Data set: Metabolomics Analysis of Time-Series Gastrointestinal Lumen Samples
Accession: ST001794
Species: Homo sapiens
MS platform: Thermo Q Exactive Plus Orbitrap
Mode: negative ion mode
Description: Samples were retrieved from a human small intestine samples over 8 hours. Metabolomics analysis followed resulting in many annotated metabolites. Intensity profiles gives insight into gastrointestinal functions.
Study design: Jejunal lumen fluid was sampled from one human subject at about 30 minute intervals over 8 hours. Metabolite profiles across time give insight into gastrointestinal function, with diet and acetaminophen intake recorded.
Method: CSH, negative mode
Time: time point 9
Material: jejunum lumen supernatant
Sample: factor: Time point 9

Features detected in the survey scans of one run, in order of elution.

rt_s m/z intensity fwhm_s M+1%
53 118.9678 9.3e4 3 -
53 226.0896 9.0e4 5 -
54 213.1350 1.3e5 18 -
54 260.9156 1.0e5 4 -
54 474.8517 9.0e4 7 -
55 296.2298 2.2e5 6 -
55 576.3283 1.3e5 7 -
56 297.2420 6.9e5 5 23
56 204.9400 1.1e5 3 -
56 211.2230 9.5e4 2 -
56 336.8971 8.7e4 3 -
56 135.0340 1.9e5 3 -
56 212.0957 1.8e5 17 -
56 526.3127 1.2e5 3 -
57 137.0257 2.9e5 8 -
57 139.0053 2.8e5 5 -
57 181.0077 7.5e4 16 -
57 313.2370 2.2e5 4 -
57 116.0237 1.0e5 2 -
57 242.9841 9.6e4 4 -
58 213.1323 1.2e5 3 -
58 212.0513 1.6e5 6 -
58 142.0031 8.4e4 10 -
59 271.1692 1.1e5 4 -
59 215.0806 8.1e4 4 -
59 114.9345 2.2e5 13 -
59 597.3022 9.4e4 3 -
59 123.9702 8.2e4 3 -
59 141.0180 8.1e4 3 -
59 272.9206 7.3e4 11 -
60 211.2264 2.3e5 4 -
60 201.9479 2.1e5 31 -
60 381.0075 8.4e4 7 -
60 142.9772 4.8e5 78 -
61 364.8877 9.4e4 3 -
61 209.9330 1.6e5 14 -
61 137.0257 2.5e5 3 -
61 200.9483 2.1e5 39 -
61 299.2578 1.3e5 3 -
62 444.3097 8.3e4 2 -
